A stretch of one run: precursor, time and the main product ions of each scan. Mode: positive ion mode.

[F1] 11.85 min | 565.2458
strong (>30%): 509.152
medium (5-30%): 271.207 279.107 335.206 453.104
weak (<5%): 159.037 185.186 215.142 223.044 241.188 243.164 334.410 377.114

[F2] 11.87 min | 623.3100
strong (>30%): 434.157 623.316
medium (5-30%): 433.154 435.159
weak (<5%): 147.117 148.120 189.164 190.167 223.052 239.047 244.997 295.109 296.112 321.029 377.091 378.094 510.188 566.252

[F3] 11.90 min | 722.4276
strong (>30%): 621.278 704.633 705.595
medium (5-30%): 184.153 287.224 507.004 552.462 579.250 602.531 613.076 622.397 626.607 639.406 659.312 660.269 661.353 664.719 703.691

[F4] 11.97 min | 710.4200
strong (>30%): 623.316 625.418
medium (5-30%): 90.104 217.248 224.058 335.098 348.731 381.172 401.144 450.145 453.095 481.422 509.160 510.197 511.186 608.047 622.316 691.263

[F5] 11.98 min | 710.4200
strong (>30%): 622.308 623.279
medium (5-30%): 621.237 625.379
weak (<5%): 314.065 454.347 467.399 566.472 567.287 623.968 649.514 650.437 652.332 653.315 664.031 692.490 693.645

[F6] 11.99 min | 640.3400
strong (>30%): 623.378
medium (5-30%): 584.359 622.452
weak (<5%): 283.291 341.340 343.263 371.281 376.938 433.182 434.114 506.339 554.112 555.753 558.130 580.218 583.268 612.572 624.024

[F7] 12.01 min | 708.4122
strong (>30%): 509.184 621.310
medium (5-30%): 157.100 241.140 279.112 327.209 336.310 453.081 475.174 476.004 494.148 623.758 651.775

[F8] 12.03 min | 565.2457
strong (>30%): 509.178
medium (5-30%): 215.192 271.195 279.097 335.183 453.107
weak (<5%): 159.082 185.085 241.251 243.230 377.139 508.149

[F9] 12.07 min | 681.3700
strong (>30%): 262.284 500.714 621.349 622.400 623.464
medium (5-30%): 257.220 263.256 407.482 502.528 518.601 561.501 596.424 599.299 607.443 618.432 645.362 663.469 664.434

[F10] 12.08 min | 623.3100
strong (>30%): 434.157 623.316
medium (5-30%): 272.209 433.153 435.159 510.189 511.190
weak (<5%): 147.117 215.144 244.997 271.206 273.212 279.114 280.117 336.180 343.223 378.095 454.123

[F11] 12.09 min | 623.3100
strong (>30%): 511.162 566.250 567.221
medium (5-30%): 241.153 242.114 271.156 272.194 273.159 280.086 335.178 336.166 337.168 433.135 434.148 510.161 565.216
weak (<5%): 279.067 343.262

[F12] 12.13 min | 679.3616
strong (>30%): 619.432 620.484 621.380 661.338 662.492
medium (5-30%): 255.054 358.379 593.398 594.732 618.804 643.450
weak (<5%): 366.253 412.273 478.477 547.307 563.551 581.354 592.461

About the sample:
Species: Homo sapiens
Mass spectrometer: LTQ Velos ETD
Run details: method: LC-MS/MS lipidomics, positive mode; material: blood plasma; clinical group: undiagnosed disease network participant (proband or relative)
Title: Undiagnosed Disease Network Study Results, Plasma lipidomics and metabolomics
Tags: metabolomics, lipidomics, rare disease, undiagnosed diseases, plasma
